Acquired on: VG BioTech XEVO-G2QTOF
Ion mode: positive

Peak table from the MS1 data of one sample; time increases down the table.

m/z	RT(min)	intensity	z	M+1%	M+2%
338.343	12.29	4.5e2	-	-	-
130.159	12.29	4.2e2	-	-	-
262.182	12.29	2.9e2	-	-	-
422.302	12.29	2.8e2	-	-	-
112.086	12.30	4.6e2	-	-	-
231.098	12.30	3.7e2	-	-	-
196.064	12.30	3.4e2	-	-	-
391.280	12.30	3.1e2	-	-	-
429.237	12.30	4.8e2	1	30	-
217.105	12.30	4.5e2	-	-	-
273.107	12.31	2.7e2	-	-	-
104.107	12.31	3.5e2	-	-	-
158.096	12.31	3.6e2	-	-	-
338.336	12.31	2.7e2	-	-	-
182.193	12.32	5.5e2	-	-	-
233.078	12.33	4.9e2	-	-	-
173.079	12.33	2.8e2	-	-	-
158.093	12.33	2.6e2	-	-	-
289.141	12.33	3.5e2	-	-	-
338.343	12.33	2.7e2	1	37	-
130.158	12.33	3.2e2	-	-	-
391.289	12.33	2.7e2	-	-	-
146.980	12.34	5.4e2	-	-	-
233.083	12.34	3.6e2	-	-	-
331.207	12.34	2.9e2	-	-	-
196.068	12.34	2.6e2	-	-	-
368.300	12.34	4.1e2	-	-	-
158.098	12.34	3.6e2	-	-	-
625.201	12.35	4.4e2	-	-	-
234.018	12.35	5.7e2	-	-	-
174.133	12.35	3.0e2	-	-	-
633.106	12.36	3.4e2	-	-	-
249.207	12.36	3.9e2	-	-	-
632.121	12.36	4.7e2	-	-	-
171.150	12.36	4.1e2	-	-	-
104.107	12.36	3.7e2	-	-	-
139.915	12.36	3.4e2	-	-	-
612.181	12.37	5.5e2	1	40	-
626.200	12.37	3.9e2	-	-	-
633.115	12.37	6.3e2	1	49	-
187.126	12.37	3.1e2	-	-	-
288.163	12.37	2.8e2	-	-	-
632.116	12.37	6.0e2	-	-	-
429.249	12.37	3.2e2	-	-	-
215.126	12.37	5.7e2	-	-	-
625.206	12.37	5.4e2	-	-	-
231.101	12.38	4.5e2	-	-	-
354.287	12.38	3.4e2	-	-	-
626.201	12.38	4.9e2	-	-	-
171.151	12.38	4.2e2	-	-	-
634.116	12.38	3.7e2	-	-	-
368.300	12.39	4.1e2	-	-	-
217.106	12.39	5.2e2	-	-	-
338.341	12.39	3.5e2	-	-	-
196.064	12.39	2.9e2	-	-	-
289.141	12.40	3.2e2	-	-	-
234.020	12.40	4.4e2	-	-	-
633.105	12.40	3.1e2	-	-	-
149.023	12.40	2.6e2	-	-	-
375.215	12.41	6.3e2	-	-	-
231.099	12.41	5.2e2	-	-	-
631.115	12.41	4.9e2	-	-	-
170.096	12.41	4.2e2	-	-	-
115.085	12.41	2.6e2	-	-	-
612.185	12.41	3.0e2	-	-	-
234.012	12.41	3.1e2	-	-	-
234.022	12.41	4.1e2	-	-	-
102.127	12.41	3.2e2	-	-	-
182.187	12.41	2.8e2	-	-	-
280.251	12.41	2.6e2	-	-	-
631.105	12.42	3.3e2	-	-	-
173.077	12.42	2.8e2	-	-	-
429.240	12.42	6.1e2	-	-	-
249.205	12.42	4.6e2	-	-	-
338.341	12.42	2.8e2	-	-	-
196.067	12.43	3.9e2	-	-	-
327.194	12.43	3.0e2	-	-	-
368.305	12.43	3.0e2	-	-	-
122.926	12.45	3.0e2	-	-	-
354.285	12.45	2.8e2	-	-	-
182.191	12.45	4.3e2	-	-	-
234.017	12.45	4.1e2	-	-	-
232.015	12.45	3.0e2	-	-	-
338.346	12.45	2.8e2	-	-	-
251.189	12.45	2.7e2	-	-	-
429.235	12.45	3.9e2	-	-	-
215.123	12.45	3.5e2	-	-	-
338.341	12.45	2.9e2	-	-	-
207.162	12.45	3.0e2	-	-	-
391.290	12.46	2.6e2	-	-	-
139.918	12.46	3.1e2	-	-	-
234.022	12.46	3.1e2	-	-	-
217.105	12.47	4.5e2	-	-	-
158.097	12.47	4.3e2	-	-	-
231.101	12.47	4.6e2	-	-	-
338.341	12.48	3.5e2	-	-	-
368.296	12.48	3.0e2	-	-	-
170.097	12.48	3.8e2	-	-	-
234.016	12.48	3.2e2	-	-	-
371.253	12.48	2.9e2	-	-	-
391.282	12.48	2.8e2	-	-	-
171.153	12.48	3.6e2	-	-	-
171.149	12.49	4.0e2	-	-	-
429.244	12.49	3.5e2	-	-	-
233.079	12.49	6.0e2	-	-	-
359.237	12.49	2.7e2	-	-	-
547.367	12.49	2.8e2	-	-	-
368.299	12.50	3.4e2	-	-	-
251.183	12.50	3.5e2	-	-	-
130.157	12.51	2.9e2	-	-	-
249.206	12.51	5.0e2	-	-	-
139.915	12.52	4.0e2	-	-	-
233.082	12.52	4.0e2	-	-	-
280.248	12.52	3.1e2	-	-	-
391.280	12.52	3.3e2	-	-	-
171.150	12.52	3.3e2	-	-	-
271.976	12.53	2.7e2	-	-	-
217.105	12.53	4.5e2	-	-	-
359.239	12.53	2.7e2	-	-	-
368.300	12.53	4.8e2	-	-	-
231.099	12.53	3.6e2	-	-	-
170.098	12.54	4.5e2	-	-	-
196.065	12.54	3.2e2	-	-	-
231.102	12.54	2.9e2	-	-	-
122.926	12.54	2.7e2	-	-	-
233.080	12.55	4.1e2	-	-	-
429.233	12.55	4.4e2	-	-	-
262.181	12.55	3.0e2	-	-	-
112.090	12.55	2.8e2	-	-	-
217.109	12.55	2.6e2	-	-	-
174.128	12.56	5.0e2	-	-	-
229.139	12.56	4.9e2	-	-	-
171.147	12.56	3.1e2	-	-	-
338.341	12.56	2.9e2	-	-	-
104.107	12.56	3.8e2	-	-	-
158.097	12.56	3.6e2	-	-	-
231.099	12.56	3.4e2	-	-	-
145.985	12.56	2.7e2	-	-	-
375.219	12.57	4.4e2	-	-	-
130.159	12.57	5.8e2	-	-	-
289.140	12.57	3.9e2	-	-	-
234.007	12.57	3.4e2	-	-	-
429.240	12.58	5.5e2	-	-	-
102.126	12.58	4.1e2	-	-	-
233.083	12.58	3.8e2	-	-	-
236.027	12.58	6.2e2	-	-	-
233.075	12.58	3.1e2	-	-	-
105.954	12.58	6.1e2	-	-	-
207.157	12.58	2.8e2	-	-	-
233.079	12.59	4.9e2	-	-	-
174.125	12.59	4.7e2	-	-	-
206.019	12.59	4.3e2	-	-	-
231.099	12.59	4.0e2	-	-	-
192.986	12.59	3.6e2	-	-	-
238.027	12.59	3.1e2	-	-	-
196.063	12.59	2.8e2	-	-	-
171.150	12.59	3.9e2	-	-	-
158.094	12.59	3.4e2	-	-	-
158.098	12.59	3.5e2	-	-	-
245.114	12.59	6.4e2	-	-	-
145.988	12.59	2.9e2	-	-	-
465.330	12.60	4.1e2	-	-	-
354.288	12.60	3.1e2	-	-	-
170.096	12.60	3.8e2	-	-	-
368.293	12.60	3.3e2	-	-	-
231.095	12.60	2.7e2	-	-	-
102.127	12.60	5.9e2	-	-	-
174.128	12.60	4.5e2	-	-	-
229.137	12.60	3.7e2	-	-	-
368.308	12.60	2.7e2	-	-	-
415.277	12.61	2.7e2	-	-	-
217.104	12.61	5.5e2	-	-	-
375.213	12.62	4.8e2	-	-	-
173.076	12.62	2.9e2	-	-	-
368.302	12.62	2.9e2	-	-	-
104.106	12.63	4.9e2	-	-	-
158.096	12.63	3.1e2	-	-	-
375.206	12.63	2.8e2	-	-	-
257.135	12.63	2.6e2	-	-	-
170.100	12.64	3.5e2	-	-	-
102.091	12.64	3.4e2	-	-	-
287.164	12.65	5.5e2	-	-	-
182.190	12.65	3.8e2	-	-	-
229.145	12.66	5.0e2	-	-	-
215.127	12.66	4.1e2	-	-	-
217.107	12.66	4.4e2	-	-	-
359.240	12.66	3.9e2	-	-	-
170.099	12.66	2.6e2	-	-	-
234.022	12.67	3.0e2	-	-	-
229.141	12.67	5.3e2	-	-	-
413.265	12.67	3.2e2	-	-	-
262.182	12.68	2.8e2	-	-	-
290.850	12.68	3.0e2	-	-	-
289.141	12.68	3.0e2	-	-	-
375.211	12.68	5.9e2	-	-	-
429.235	12.68	5.7e2	-	-	-
635.411	12.69	2.8e2	-	-	-
679.436	12.69	2.8e2	-	-	-
258.902	12.69	2.7e2	-	-	-
290.845	12.69	4.1e2	-	-	-
